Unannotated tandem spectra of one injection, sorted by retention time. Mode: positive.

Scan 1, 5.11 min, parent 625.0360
strong (>30%): 622.030
medium (5-30%): 540.008 623.033
weak (<5%): 477.990

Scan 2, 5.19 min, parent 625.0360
strong (>30%): 622.030
medium (5-30%): 540.008 623.033
weak (<5%): 477.991

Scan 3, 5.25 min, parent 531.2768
strong (>30%): 119.090
medium (5-30%): 118.092 120.094 133.069 135.084 263.129 437.198

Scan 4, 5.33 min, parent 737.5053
strong (>30%): 737.506
weak (<5%): 737.413

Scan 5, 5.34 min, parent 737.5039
strong (>30%): 737.504
weak (<5%): 164.936

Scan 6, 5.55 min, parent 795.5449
strong (>30%): 795.547
weak (<5%): 795.446

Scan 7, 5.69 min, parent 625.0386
strong (>30%): 622.030
medium (5-30%): 540.008 623.033

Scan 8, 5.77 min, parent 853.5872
strong (>30%): 853.588
weak (<5%): 117.095

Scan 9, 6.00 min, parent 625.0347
strong (>30%): 622.030
medium (5-30%): 540.007 623.033
weak (<5%): 477.991

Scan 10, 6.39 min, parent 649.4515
strong (>30%): 649.454
medium (5-30%): 647.470

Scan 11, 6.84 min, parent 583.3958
strong (>30%): 583.396
medium (5-30%): 368.356 558.020
weak (<5%): 102.099 117.097 311.294 369.359 394.367 581.325

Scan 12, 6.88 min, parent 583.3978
strong (>30%): 583.392
medium (5-30%): 133.091 368.357 558.019
weak (<5%): 311.289 369.357

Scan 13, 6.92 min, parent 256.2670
strong (>30%): 256.267
medium (5-30%): 88.082 102.097
weak (<5%): 71.093 116.112 130.130 144.143 158.159

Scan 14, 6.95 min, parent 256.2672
strong (>30%): 256.267
medium (5-30%): 88.082 102.097
weak (<5%): 100.083 115.968 116.112 130.127 144.142

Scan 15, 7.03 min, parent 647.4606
strong (>30%): 647.461
medium (5-30%): 291.117 347.178 441.294 442.295
weak (<5%): 117.095 147.121 148.125 175.138 189.167 235.055 292.116 348.183 385.233 403.241 404.248 591.394 592.401

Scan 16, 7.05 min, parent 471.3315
strong (>30%): 471.332
weak (<5%): 469.312

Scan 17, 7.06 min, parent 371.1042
strong (>30%): 285.013 299.065
medium (5-30%): 73.054 91.063 149.049 167.060 267.003 268.002 268.983 281.054 283.034 286.015 287.011 300.066 301.062 303.024 355.070
weak (<5%): 369.302

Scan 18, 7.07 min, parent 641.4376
strong (>30%): 641.438
weak (<5%): 117.096 175.136 233.179 255.158 284.267 389.259 447.307 505.334 563.378

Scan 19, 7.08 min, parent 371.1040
strong (>30%): 285.013 299.065
medium (5-30%): 73.053 91.063 149.050 167.060 225.046 267.004 268.982 281.054 283.035 286.014 287.009 300.063 301.060 303.022 355.072 368.427

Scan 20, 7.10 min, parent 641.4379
strong (>30%): 641.438
weak (<5%): 117.097 175.139 233.179 284.824 371.241 415.265 621.423 639.393

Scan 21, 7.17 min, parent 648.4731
strong (>30%): 441.294 648.465
medium (5-30%): 117.096 147.122 175.137 291.117 347.181 348.181 403.241 442.299
weak (<5%): 99.085 115.080 157.127 189.168 233.179 385.234 591.399 592.404

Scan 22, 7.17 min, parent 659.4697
strong (>30%): 117.096 175.137 233.178
medium (5-30%): 81.037 99.086 115.080 118.098 186.130 255.161 291.221 313.203 331.211 389.252 429.288 447.296 487.325 495.268 621.422

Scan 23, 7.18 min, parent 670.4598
strong (>30%): 670.460
weak (<5%): 81.037 87.051 117.097 118.098 175.138 233.178 285.013 299.062 313.203 355.072 389.256 505.328 667.461 667.788 668.132

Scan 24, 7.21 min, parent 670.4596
strong (>30%): 670.460
weak (<5%): 115.080 117.096 175.139 186.132 233.177 299.065 355.065 389.254 447.301 487.318 667.455 667.793 668.131 668.462

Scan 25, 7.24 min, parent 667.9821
strong (>30%): 115.081 117.096 175.139 285.010 496.269 622.036

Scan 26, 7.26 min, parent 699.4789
strong (>30%): 699.479
weak (<5%): 117.095 175.137 186.129 223.066 233.179 355.075 389.255 447.298 505.347

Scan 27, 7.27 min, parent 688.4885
strong (>30%): 117.096 175.137 233.178
medium (5-30%): 59.057 115.082 157.110 234.183 255.162 291.223 313.201 371.243 389.255 447.296 487.327 505.337 563.385 621.427 685.431

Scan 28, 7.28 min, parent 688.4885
strong (>30%): 117.096 175.138
medium (5-30%): 115.080 118.098 157.107 176.141 186.129 233.179 255.159 291.217 313.202 371.239 389.251 447.292 487.329 621.428 685.435 686.448

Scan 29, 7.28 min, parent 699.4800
strong (>30%): 699.480
weak (<5%): 117.095 157.108 175.138 186.128 233.177 255.158 313.201 331.211 429.281 679.465

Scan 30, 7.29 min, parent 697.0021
strong (>30%): 117.097 175.138 186.125 233.179 291.223 313.199 389.254 693.447
medium (5-30%): 81.038 108.093 157.125 331.217 371.242 429.287 503.319 694.470 695.448

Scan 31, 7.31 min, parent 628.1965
strong (>30%): 223.067 285.012 299.064 355.073 356.073
medium (5-30%): 167.060 224.068 225.047 281.054 286.014 297.085 300.065 357.070 359.031 360.032 371.104 372.106 429.092

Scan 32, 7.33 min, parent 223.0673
strong (>30%): 191.005 207.038 209.016
medium (5-30%): 73.052 151.031 184.211 192.007 208.036 210.015

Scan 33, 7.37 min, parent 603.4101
strong (>30%): 603.410
weak (<5%): 157.127 177.097 178.102 582.380

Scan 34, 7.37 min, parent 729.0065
strong (>30%): 729.003
medium (5-30%): 727.492
weak (<5%): 101.102 115.081 117.096 175.137 186.126 233.175 371.240 447.292 621.423

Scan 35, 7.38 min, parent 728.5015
strong (>30%): 728.502
weak (<5%): 117.096 175.135 186.131 233.179 255.161 291.218 487.333 685.446

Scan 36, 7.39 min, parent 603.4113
strong (>30%): 603.412
weak (<5%): 157.128

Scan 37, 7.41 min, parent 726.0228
strong (>30%): 117.096 175.137 233.178 722.368
medium (5-30%): 150.067 157.107 186.128 291.217 313.201 349.263 389.255 390.261 429.284 447.305 505.338 545.361 723.369 724.348

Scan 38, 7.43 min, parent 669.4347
strong (>30%): 669.432
medium (5-30%): 87.050 646.429
weak (<5%): 299.062

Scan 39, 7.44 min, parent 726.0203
strong (>30%): 115.081 117.096 175.136 186.128 233.178 722.358 723.361
medium (5-30%): 81.038 99.084 157.108 215.150 255.161 371.245 389.255 447.296 505.339 563.373 724.363

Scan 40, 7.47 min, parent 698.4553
strong (>30%): 698.454
medium (5-30%): 87.049
weak (<5%): 115.081 203.132 355.072 675.452

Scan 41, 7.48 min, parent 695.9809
strong (>30%): 87.051 203.128 215.173 675.442 675.956 693.466

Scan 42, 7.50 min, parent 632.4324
strong (>30%): 632.432
weak (<5%): 157.126 215.166 223.064 224.071 225.060 286.017 299.067 300.066 355.055 355.079 356.075 357.069 358.073 360.027 372.110 429.277 611.409

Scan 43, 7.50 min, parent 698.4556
strong (>30%): 698.453
medium (5-30%): 87.050
weak (<5%): 341.195 355.076 359.029 675.959

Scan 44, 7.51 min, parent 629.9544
strong (>30%): 157.125 223.066 299.064 355.071 356.072 357.071
medium (5-30%): 215.168 224.068 225.046 233.189 281.050 285.011 297.087 358.065 359.034 371.108 372.107 373.095

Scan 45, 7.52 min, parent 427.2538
strong (>30%): 164.989 179.005 180.984 195.000 197.015 198.995 213.010 214.989 229.005 247.015 265.078 281.072 427.254
medium (5-30%): 196.979 198.016 210.994 233.001 247.068

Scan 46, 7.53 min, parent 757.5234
strong (>30%): 757.522
medium (5-30%): 117.096
weak (<5%): 157.129 175.139 176.143 186.130 215.146 233.176 255.156 313.205 447.291 755.520 756.004

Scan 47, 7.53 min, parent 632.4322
strong (>30%): 632.434
weak (<5%): 99.086 223.066 225.064 299.064 301.059 355.076 356.075 357.072 358.072

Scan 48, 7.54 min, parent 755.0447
strong (>30%): 117.096 175.137 233.181 711.381
medium (5-30%): 87.044 115.080 157.127 176.141 186.128 215.150 234.183 291.217 302.210 313.204 371.244 389.254 429.288 710.377

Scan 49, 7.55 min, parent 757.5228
strong (>30%): 757.521
weak (<5%): 81.037 99.085 115.081 117.096 157.107 175.138 186.128 215.146 233.179 273.188 291.218 313.205 371.247 389.257 447.304 487.327

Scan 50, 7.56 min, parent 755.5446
strong (>30%): 117.096 175.137 186.126
medium (5-30%): 157.108 233.177 255.162 302.211 313.202 331.214 505.341 561.365 679.459 711.385 712.389

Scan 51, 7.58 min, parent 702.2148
strong (>30%): 223.067 299.065 355.073 356.072 359.030
medium (5-30%): 167.060 225.047 281.053 285.012 297.086 300.066 341.022 357.070 360.031 361.029 371.104 429.090 430.092

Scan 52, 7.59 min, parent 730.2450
strong (>30%): 727.476 727.975 728.483

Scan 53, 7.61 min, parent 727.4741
strong (>30%): 727.479
medium (5-30%): 685.448 704.474
weak (<5%): 87.050 117.097 705.477

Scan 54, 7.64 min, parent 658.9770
strong (>30%): 157.127 215.172
medium (5-30%): 99.084 136.069 216.171 255.159 655.559

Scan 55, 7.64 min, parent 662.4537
strong (>30%): 662.455
medium (5-30%): 136.066 551.329 660.439
weak (<5%): 157.125 495.272 607.382

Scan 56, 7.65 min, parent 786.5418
strong (>30%): 786.543
medium (5-30%): 175.137
weak (<5%): 117.097 284.815

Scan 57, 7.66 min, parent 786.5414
strong (>30%): 786.544
medium (5-30%): 117.096
weak (<5%): 175.136 186.128 233.178 331.216

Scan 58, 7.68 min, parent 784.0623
strong (>30%): 117.096 175.139 186.130 233.178 244.169 313.200
medium (5-30%): 81.038 157.105 291.221 389.256

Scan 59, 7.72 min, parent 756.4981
strong (>30%): 756.492
medium (5-30%): 87.049 117.098
weak (<5%): 733.498

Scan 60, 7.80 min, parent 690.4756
strong (>30%): 690.474
medium (5-30%): 687.143 687.455
weak (<5%): 157.125 686.434 686.807 687.804 688.451

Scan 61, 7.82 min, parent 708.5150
strong (>30%): 495.270 551.330 607.393 608.396 663.456 664.457 706.492
medium (5-30%): 439.205 496.275 497.262 552.332 553.345 609.400 705.476 706.147 706.830 708.509
weak (<5%): 495.202

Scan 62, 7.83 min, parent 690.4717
strong (>30%): 687.445 690.475
medium (5-30%): 157.126 686.445 686.810 687.141 687.809 688.451

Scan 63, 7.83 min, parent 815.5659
strong (>30%): 815.563
weak (<5%): 99.088 117.094 175.137 186.127 233.179 389.253 786.024 786.515 795.545

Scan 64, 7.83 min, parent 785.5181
strong (>30%): 785.518
medium (5-30%): 87.049
weak (<5%): 783.548

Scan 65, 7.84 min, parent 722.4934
strong (>30%): 495.269 551.328 607.393 663.457 685.435
medium (5-30%): 439.206 496.271 552.336 608.393 664.457 686.439 719.995 720.494
weak (<5%): 551.265 685.330

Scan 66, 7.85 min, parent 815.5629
strong (>30%): 815.564
medium (5-30%): 117.096
weak (<5%): 157.111 175.139 186.128 233.179

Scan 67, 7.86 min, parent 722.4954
strong (>30%): 495.269 551.330 607.392 663.455 685.437
medium (5-30%): 439.208 496.268 552.334 608.393 664.457 686.446 719.498 719.996 720.504
weak (<5%): 440.216 553.339 718.981

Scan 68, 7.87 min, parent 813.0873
strong (>30%): 115.079 117.096 175.137 186.131 233.180 447.290

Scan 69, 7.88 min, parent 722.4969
strong (>30%): 551.328 607.392 663.455 685.439 719.498 720.001 720.500
medium (5-30%): 495.268 496.268 552.340 608.395 664.454 685.361 686.443
weak (<5%): 439.203 665.459

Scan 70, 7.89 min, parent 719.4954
strong (>30%): 551.331 719.496
medium (5-30%): 157.131 495.267 496.268 607.391 663.456 664.459
weak (<5%): 439.197 608.408

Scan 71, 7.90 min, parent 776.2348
strong (>30%): 223.068 299.065 355.073 356.074 359.031 371.104
medium (5-30%): 167.059 225.047 281.054 285.014 297.085 300.065 341.020 357.070 360.032 372.105 373.098 429.090

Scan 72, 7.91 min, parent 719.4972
strong (>30%): 719.495
medium (5-30%): 663.456
weak (<5%): 99.085 157.126 215.171 495.267 551.336 607.395

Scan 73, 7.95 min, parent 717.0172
strong (>30%): 157.128

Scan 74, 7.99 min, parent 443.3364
strong (>30%): 443.336
medium (5-30%): 399.237 441.320 441.351
weak (<5%): 107.970

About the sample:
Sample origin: Staphylococcus aureus
Mass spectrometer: maXis
Preparation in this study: Untargeted reversed-phase C18 HRLC-MS/MS on a maXis instrument.
Run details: method: RP-C18 untargeted HRLC-MS/MS, maXis; medium: CA-MHB
Dataset: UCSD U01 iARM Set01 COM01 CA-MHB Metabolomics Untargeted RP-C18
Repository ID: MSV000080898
